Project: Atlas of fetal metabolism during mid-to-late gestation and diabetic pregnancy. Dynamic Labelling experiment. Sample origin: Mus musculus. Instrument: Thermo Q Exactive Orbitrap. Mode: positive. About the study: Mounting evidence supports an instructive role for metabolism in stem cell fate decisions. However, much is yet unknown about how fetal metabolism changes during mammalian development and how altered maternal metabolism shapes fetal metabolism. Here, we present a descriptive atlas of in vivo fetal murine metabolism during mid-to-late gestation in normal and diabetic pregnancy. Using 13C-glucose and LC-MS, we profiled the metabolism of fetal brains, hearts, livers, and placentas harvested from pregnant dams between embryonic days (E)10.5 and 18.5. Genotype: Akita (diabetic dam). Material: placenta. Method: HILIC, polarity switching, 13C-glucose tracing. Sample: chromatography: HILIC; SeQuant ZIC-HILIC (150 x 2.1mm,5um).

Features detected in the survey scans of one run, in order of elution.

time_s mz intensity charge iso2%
449 232.0398 1.7e4 - -
449 334.9891 1.6e4 - -
449 313.0073 1.6e4 - -
449 250.0636 1.6e4 - -
449 253.0506 1.5e4 - -
452 461.1368 5.8e4 1 -
452 433.1153 5.7e4 - -
452 100.0218 3.1e4 - -
452 244.0103 2.7e4 - -
452 178.1223 2.5e4 - -
452 244.1649 1.5e4 - -
452 186.2213 1.2e4 - -
452 427.1043 1.2e4 - -
452 340.0274 1.2e4 - -
452 110.0966 9.4e3 - -
452 136.0754 8.2e3 - -
452 169.1217 7.5e3 - -
452 172.0962 7.3e3 - -
452 161.0956 6.6e3 - -
452 140.1067 6.2e3 - -
455 374.0945 8.6e4 1 -
455 184.0840 7.6e4 - -
455 417.1414 6.9e4 1 -
455 86.0969 6.1e4 - -
455 146.9816 5.5e4 - -
455 389.1194 4.9e4 - -
455 228.0365 4.9e4 - -
455 106.0864 4.7e4 - -
455 361.0731 4.2e4 - -
455 138.0546 3.9e4 - -
455 184.0595 3.8e4 - -
455 276.0471 2.8e4 - -
455 284.0314 2.6e4 - -
455 383.0548 2.2e4 - -
455 215.9639 2.1e4 - -
455 358.1051 1.6e4 - -
455 405.0933 1.6e4 - -
455 324.0444 1.5e4 - -
455 268.0287 1.5e4 - -
455 113.1091 1.3e4 - -
455 790.8013 1.1e4 - -
455 423.1811 1.1e4 - -
455 111.0442 1.0e4 - -
455 169.0855 9.1e3 - -
455 150.0757 9.0e3 - -
455 170.0921 6.7e3 - -
458 358.1206 7.3e4 - -
458 199.9903 3.2e4 - -
458 272.1708 2.5e4 - -
458 112.1081 2.2e4 - -
458 335.0625 1.8e4 - -
458 673.3482 1.7e4 - -
458 504.1773 1.2e4 - -
458 264.1180 9.1e3 - -
458 284.0028 8.7e3 - -
458 102.1280 8.2e3 - -
462 101.0599 8.8e4 - -
462 173.0206 6.4e4 - -
462 195.0021 2.7e4 - -
462 205.0815 2.6e4 - -
462 141.1131 2.3e4 - -
462 298.1002 2.0e4 - -
462 161.1282 1.9e4 - -
462 216.9840 1.7e4 - -
462 164.0913 1.6e4 - -
462 482.1960 1.5e4 - -
462 168.9631 1.4e4 - -
462 131.0814 1.3e4 - -
462 166.1071 7.3e3 - -
465 115.0867 6.1e4 - -
465 260.0732 4.6e4 - -
465 238.0913 4.0e4 - -
465 114.0550 3.8e4 - -
465 241.0303 2.9e4 - -
465 582.0584 2.9e4 - -
465 133.0970 2.5e4 - -
465 409.1712 2.5e4 - -
465 361.1816 2.1e4 - -
465 220.0664 1.9e4 - -
465 130.0974 1.8e4 - -
465 255.0637 1.7e4 - -
465 145.0605 1.4e4 - -
465 146.9253 6.5e3 - -
468 175.1074 6.4e4 - -
468 190.0253 5.9e4 - -
468 445.1631 5.5e4 - -
468 154.0442 4.7e4 - -
468 191.0658 3.1e4 - -
468 205.9993 3.0e4 - -
468 116.1435 2.5e4 - -
468 308.0631 1.7e4 - -
468 141.0655 1.5e4 - -
468 234.9171 1.1e4 - -
468 139.1227 1.0e4 - -
468 250.8911 1.0e4 - -
468 139.0499 9.1e3 - -
468 181.0582 9.0e3 - -
468 168.9458 8.3e3 - -
468 329.1919 8.3e3 - -
472 533.0765 7.8e4 - -
